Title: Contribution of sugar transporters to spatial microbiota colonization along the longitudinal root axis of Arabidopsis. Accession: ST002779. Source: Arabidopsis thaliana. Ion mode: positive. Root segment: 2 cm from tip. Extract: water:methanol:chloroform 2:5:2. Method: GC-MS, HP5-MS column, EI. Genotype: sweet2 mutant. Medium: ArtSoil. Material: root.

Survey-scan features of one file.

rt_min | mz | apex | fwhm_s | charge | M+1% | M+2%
5.76 | 155.0 | 2.4e3 | 2 | - | - | -
5.76 | 140.1 | 2.1e3 | 1 | - | - | -
5.77 | 154.0 | 3.0e3 | 1 | - | - | -
5.78 | 87.0 | 4.9e3 | 2 | - | - | -
5.79 | 99.1 | 6.6e3 | 2 | - | - | -
5.79 | 98.1 | 5.1e3 | 1 | - | - | -
5.79 | 129.1 | 3.7e3 | 2 | - | - | -
5.79 | 83.0 | 3.3e3 | 2 | - | - | -
5.81 | 251.0 | 3.4e3 | 1 | - | - | -
5.84 | 136.0 | 5.5e3 | 2 | 1 | 18 | 7
5.84 | 150.0 | 4.6e3 | 2 | - | - | -
5.84 | 151.0 | 2.5e3 | 1 | - | - | -
5.84 | 175.0 | 3.7e3 | 1 | 1 | 19 | 12
5.86 | 219.1 | 3.7e3 | 1 | 1 | 26 | -
5.86 | 129.0 | 2.3e3 | 2 | - | - | -
5.92 | 241.0 | 3.1e3 | 1 | 1 | 17 | -
5.92 | 197.0 | 2.9e3 | 2 | - | - | -
5.92 | 120.0 | 2.4e3 | 1 | - | - | -
5.92 | 95.0 | 1.8e3 | 2 | - | - | -
5.92 | 65.0 | 1.6e3 | 2 | - | - | -
5.92 | 136.0 | 6.6e3 | 2 | - | - | -
5.92 | 97.0 | 4.7e3 | 2 | - | - | -
5.92 | 83.0 | 2.3e3 | 4 | - | - | -
5.92 | 137.0 | 2.1e3 | 1 | - | - | -
5.93 | 122.0 | 1.1e4 | 1 | 1 | 15 | 9
5.93 | 181.0 | 4.6e3 | 1 | 1 | 18 | -
5.93 | 112.0 | 2.6e3 | 2 | - | - | -
5.93 | 92.0 | 2.2e3 | 2 | - | - | -
5.93 | 66.9 | 2.8e3 | 6 | - | - | -
5.96 | 191.0 | 9.7e3 | 2 | 1 | 21 | -
5.96 | 279.0 | 6.4e3 | 1 | 1 | 32 | -
5.96 | 189.0 | 3.9e3 | 1 | 1 | 20 | -
5.96 | 192.9 | 3.8e3 | 2 | 1 | 21 | 19
5.96 | 263.0 | 2.4e3 | 1 | 1 | 30 | -
5.96 | 176.9 | 2.3e3 | 1 | - | - | -
5.96 | 247.0 | 3.4e3 | 1 | 1 | 26 | 28
5.96 | 265.0 | 2.3e3 | 1 | - | - | -
5.97 | 154.0 | 1.7e3 | 1 | - | - | -
5.97 | 155.0 | 2.1e3 | 2 | - | - | -
5.98 | 87.0 | 4.2e3 | 2 | - | - | -
